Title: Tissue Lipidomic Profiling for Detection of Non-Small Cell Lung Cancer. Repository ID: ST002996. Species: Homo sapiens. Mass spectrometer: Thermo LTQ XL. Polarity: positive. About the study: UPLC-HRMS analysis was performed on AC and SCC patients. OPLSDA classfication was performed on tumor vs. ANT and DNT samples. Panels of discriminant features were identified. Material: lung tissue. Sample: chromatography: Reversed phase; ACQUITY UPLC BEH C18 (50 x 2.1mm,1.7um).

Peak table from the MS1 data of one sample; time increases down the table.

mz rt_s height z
124.083 66 3.4e6 -
530.324 66 3.1e6 1
344.316 66 2.9e6 -
670.450 66 2.9e6 1
560.310 66 2.5e6 -
702.535 66 2.2e6 -
478.329 66 2.1e6 -
473.344 66 1.7e6 -
489.317 66 1.5e6 -
850.103 66 1.4e6 -
594.376 66 1.3e6 -
584.473 66 1.3e6 -
761.548 66 1.3e6 -
710.514 66 1.2e6 2
240.232 66 1.2e6 -
569.308 66 1.2e6 -
479.333 66 1.1e6 -
587.421 66 1.1e6 -
813.084 66 1.0e6 -
635.785 66 1.0e6 -
893.627 66 7.5e5 -
424.363 68 9.1e6 1
352.321 68 8.3e6 1
614.483 68 6.2e6 1
312.326 68 4.9e6 1
326.305 68 4.3e6 1
695.392 68 3.2e6 -
316.230 68 2.8e6 -
268.300 68 2.3e6 -
436.282 68 2.1e6 -
496.399 68 1.7e6 -
407.336 68 1.6e6 -
564.423 68 1.6e6 -
827.588 68 1.5e6 -
975.638 68 1.5e6 -
429.319 68 1.4e6 -
374.303 68 1.4e6 -
445.292 68 1.4e6 -
739.536 68 1.3e6 2
666.488 68 1.3e6 2
298.310 68 1.3e6 -
280.299 68 1.2e6 -
596.432 68 1.2e6 -
878.622 68 1.2e6 -
856.609 68 1.1e6 -
717.522 68 1.1e6 -
385.292 68 9.5e5 -
618.483 68 9.4e5 -
834.595 68 9.3e5 -
592.093 68 7.4e5 -
344.352 68 7.2e5 -
146.980 68 7.2e5 -
622.462 68 7.1e5 -
570.457 70 7.8e6 1
538.350 70 5.0e6 1
452.322 70 4.8e6 1
380.337 70 4.3e6 1
363.310 70 3.0e6 -
242.248 70 2.0e6 -
476.275 70 1.8e6 -
564.366 70 1.2e6 -
695.509 70 9.8e5 -
548.371 72 8.0e6 1
526.431 72 7.7e6 1
478.389 72 4.8e6 1
309.326 72 2.9e6 1
319.284 72 2.7e6 -
336.310 72 2.2e6 -
508.303 72 1.7e6 -
468.325 72 1.1e6 -
591.386 72 9.7e5 -
266.248 72 7.0e5 -
885.628 72 6.5e5 2
575.413 72 6.0e5 -
446.420 74 6.7e6 1
328.321 74 3.7e6 1
503.334 74 1.4e6 -
636.422 74 5.1e5 -
438.378 75 7.6e6 1
336.127 75 7.0e6 1
506.360 75 3.8e6 1
443.334 75 3.4e6 -
487.360 75 2.5e6 -
370.404 75 2.4e6 -
300.326 75 1.9e6 -
411.287 75 1.5e6 -
506.324 75 1.5e6 -
459.308 75 1.4e6 -
600.350 75 1.4e6 -
210.185 75 1.1e6 -
364.215 75 1.0e6 -
742.352 75 9.3e5 -
768.556 75 9.0e5 -
618.360 75 7.7e5 -
841.602 75 6.5e5 -
307.311 75 6.1e5 -
330.300 76 4.5e6 1
1038.624 76 3.6e6 1
394.353 76 3.6e6 1
623.317 76 2.0e6 1
386.363 76 1.9e6 1
377.325 76 1.7e6 -
198.185 76 1.4e6 -
531.386 76 1.3e6 -
399.308 76 1.2e6 -
224.201 76 1.1e6 -
458.383 76 1.1e6 -
156.138 76 8.6e5 -
196.170 76 7.5e5 -
245.226 78 6.6e6 1
875.588 78 2.6e6 1
565.313 78 2.3e6 -
340.320 78 2.3e6 -
460.279 78 1.9e6 -
358.332 78 1.8e6 -
414.394 78 1.4e6 -
536.371 78 1.0e6 -
963.603 78 1.0e6 -
142.123 78 8.2e5 -
488.394 78 8.0e5 -
673.997 78 7.9e5 -
933.629 78 6.0e5 -
238.216 78 6.0e5 -
120.081 78 5.5e5 -
175.148 78 5.2e5 -
556.397 80 5.4e6 1
468.308 80 5.2e6 1
650.438 80 2.8e6 1
585.270 80 2.5e6 1
268.263 80 1.8e6 -
350.326 80 1.6e6 -
428.398 80 1.6e6 -
369.384 80 1.4e6 -
574.386 80 1.0e6 -
703.018 80 9.8e5 -
554.462 80 9.5e5 -
333.300 80 9.0e5 -
151.061 80 8.8e5 -
819.589 80 7.4e5 2
513.319 80 5.8e5 -
514.351 82 3.1e6 1
716.551 82 1.9e6 1
294.279 82 1.6e6 -
107.092 82 1.4e6 -
760.577 82 1.3e6 -
498.389 82 1.1e6 -
369.300 82 6.4e5 -
273.257 82 5.5e5 -
302.246 82 5.3e5 -
112.087 84 8.7e6 -
354.336 84 5.9e6 1
357.311 84 3.5e6 1
466.330 84 3.5e6 1
428.343 84 3.0e6 -
578.478 84 2.5e6 1
672.525 84 2.3e6 1
435.394 84 1.8e6 1
600.401 84 1.6e6 -
476.409 84 1.3e6 1
534.392 84 8.9e5 -
466.389 84 8.0e5 -
724.531 84 6.4e5 2
583.412 84 6.4e5 -
172.206 84 5.6e5 -
496.420 86 4.6e6 -
584.472 86 4.2e6 1
336.326 86 3.7e6 -
628.499 86 3.2e6 1
494.360 86 2.2e6 1
777.543 86 1.8e6 -
554.175 86 1.5e6 -
370.368 86 1.5e6 -
303.232 86 1.2e6 -
799.556 86 1.0e6 -
843.582 86 8.9e5 -
385.378 86 8.2e5 -
391.284 86 6.8e5 -
775.564 86 6.3e5 -
730.488 86 5.8e5 -
530.405 87 6.4e6 1
388.393 87 2.1e6 1
376.318 87 1.6e6 -
733.518 87 1.4e6 2
612.504 87 1.1e6 -
446.399 87 1.1e6 -
821.569 87 9.4e5 -
479.420 87 9.1e5 -
589.428 87 8.3e5 -
297.290 88 6.5e6 1
326.305 88 2.7e6 -
457.350 88 2.6e6 -
316.321 88 2.1e6 -
545.403 88 1.3e6 1
490.328 88 1.2e6 -
587.355 88 8.9e5 -
561.375 88 8.8e5 -
378.347 88 7.5e5 -
473.324 88 7.4e5 -
537.535 90 9.1e6 1
472.399 90 8.8e6 1
270.315 90 6.1e6 1
546.352 90 5.8e6 1
540.447 90 4.3e6 1
374.363 90 3.9e6 -
496.376 90 3.8e6 1
427.390 90 2.2e6 -
501.376 90 2.1e6 -
961.660 90 1.6e6 -
562.327 90 1.6e6 -
131.091 90 1.4e6 -
707.436 90 1.1e6 -
517.349 90 1.0e6 -
622.407 90 1.0e6 -
512.335 90 7.6e5 -
540.330 90 7.2e5 -
524.708 90 6.3e5 -
592.397 90 6.1e5 -
366.336 90 6.0e5 -
372.347 92 5.7e6 1
330.246 92 4.7e6 1
561.535 92 4.4e6 1
524.330 92 3.9e6 -
328.321 92 3.1e6 1
408.368 92 2.2e6 1
436.355 92 1.6e6 -
497.424 92 1.3e6 -
290.268 92 1.2e6 -
356.262 92 1.0e6 -
524.044 92 8.4e5 -
698.482 92 6.5e5 -
1005.687 95 8.4e6 1
452.394 95 4.9e6 1
282.150 95 2.8e6 1
226.216 95 2.7e6 -
420.293 95 1.9e6 -
919.614 95 1.5e6 -
686.463 95 1.3e6 -
283.298 95 1.3e6 -
327.337 95 1.2e6 -
227.212 95 1.2e6 -
316.230 95 9.5e5 -
314.305 95 9.4e5 -
354.409 95 9.1e5 -
323.306 95 8.0e5 -
647.503 95 7.6e5 -
458.353 95 7.6e5 -
264.268 95 7.5e5 -
128.107 95 7.5e5 -
339.373 95 7.5e5 -
340.358 95 7.1e5 -
506.420 97 8.8e6 1
247.242 97 8.7e6 1
304.261 97 6.4e6 1
212.201 97 2.3e6 -
498.415 97 2.2e6 -
504.306 97 2.0e6 -
184.169 97 1.8e6 -
454.329 97 1.5e6 -
170.154 97 1.3e6 -
548.376 97 1.3e6 -
678.470 97 1.2e6 -
405.420 97 1.1e6 -
135.117 97 9.0e5 -
136.062 97 8.7e5 -
343.295 97 7.3e5 -
138.102 97 6.6e5 -
120.579 97 6.0e5 -
279.232 97 5.8e5 -
372.293 97 5.8e5 -
398.363 97 5.1e5 -
282.266 99 5.2e6 -
468.404 99 3.3e6 1
566.383 99 3.1e6 1
240.232 99 2.1e6 -
686.573 99 1.8e6 1
282.253 99 1.6e6 -
576.402 99 1.3e6 -
1082.651 99 1.0e6 -
149.132 99 8.0e5 -
256.227 99 7.6e5 -
524.432 99 7.2e5 -
205.086 99 6.1e5 -
665.389 99 5.2e5 -
370.277 101 4.8e6 1
508.340 101 4.1e6 1
496.356 101 3.7e6 1
198.185 101 2.1e6 -
282.154 101 1.2e6 -
401.283 101 1.1e6 -
463.299 101 9.9e5 -
118.065 101 8.6e5 -
117.066 101 7.6e5 -
347.315 101 7.0e5 -
144.081 101 6.4e5 -
268.299 101 5.2e5 -
229.227 101 5.2e5 -
110.072 101 5.1e5 -
244.190 102 5.2e6 -
562.483 102 3.2e6 -
103.112 102 2.4e6 -
398.436 102 2.4e6 1
226.180 102 2.0e6 -
366.231 102 1.6e6 -
282.146 102 1.5e6 -
193.159 102 1.4e6 -
211.169 102 1.2e6 -
271.227 102 1.0e6 -
175.148 102 1.0e6 -
163.148 102 9.5e5 -
424.282 102 9.4e5 -
299.306 102 9.3e5 -
181.158 102 7.1e5 -
579.426 102 5.9e5 -
166.097 102 5.6e5 -
308.295 104 5.0e6 1
532.436 104 3.9e6 1
408.308 104 3.2e6 1
589.566 104 1.5e6 -
529.530 104 1.2e6 1
270.243 104 1.2e6 -
250.178 104 1.2e6 -
266.173 104 1.0e6 -
209.153 104 9.9e5 -
386.326 104 6.5e5 -
535.399 104 6.4e5 -
416.373 104 6.2e5 -
296.294 106 5.9e6 1
340.394 106 1.5e6 -
439.318 106 1.5e6 -
494.420 106 8.2e5 -
494.384 106 7.5e5 -
521.420 106 5.8e5 -
568.427 108 5.5e6 1
388.378 108 4.3e6 1
551.425 108 1.9e6 -
270.279 108 1.7e6 -
457.277 108 1.4e6 -
947.645 108 1.0e6 -
554.514 108 8.9e5 -
565.404 108 8.9e5 -
469.389 108 5.7e5 -
569.329 108 5.6e5 -
538.386 110 4.2e6 1
931.650 110 2.8e6 1
536.407 110 1.5e6 1
554.345 110 1.4e6 -
729.395 112 2.5e6 1
693.324 112 2.4e6 1
488.311 112 2.3e6 1
492.345 112 1.7e6 1
551.285 112 1.2e6 -
709.298 112 1.0e6 -
671.342 112 8.5e5 -
580.361 112 6.2e5 -
680.475 112 5.5e5 -
386.363 112 5.1e5 -
391.341 114 7.1e6 1
408.368 114 3.2e6 1
334.310 114 2.3e6 1
584.428 114 1.9e6 1
429.298 114 1.4e6 1
636.445 114 1.1e6 3
923.638 114 8.9e5 2
549.409 114 8.8e5 1
651.120 114 7.0e5 3
490.388 114 6.7e5 -
945.650 114 5.9e5 1
665.796 114 5.2e5 -
546.437 115 5.1e6 1
594.412 115 2.7e6 1
457.288 115 1.7e6 -
621.770 115 1.5e6 3
562.422 115 1.1e6 1
628.433 115 1.0e6 1
567.418 115 8.3e5 -
566.410 115 6.9e5 -
490.327 115 6.2e5 -
582.494 115 5.5e5 -
602.463 117 3.9e6 1
901.625 117 1.3e6 2
607.095 117 1.3e6 3
456.438 117 8.9e5 -
439.339 117 8.6e5 -
456.371 117 8.0e5 -
456.432 117 6.7e5 -
298.310 117 5.6e5 -
476.410 119 2.6e6 1
577.744 119 2.1e6 3
857.599 119 1.8e6 2
592.420 119 1.5e6 3
620.428 119 9.3e5 1
626.441 119 7.3e5 -
514.410 119 7.2e5 -
744.583 119 6.2e5 -
391.404 121 1.4e6 1
462.394 121 1.2e6 1
606.509 121 1.1e6 1
879.612 121 1.1e6 2
700.557 121 6.3e5 -
426.467 122 9.0e6 1
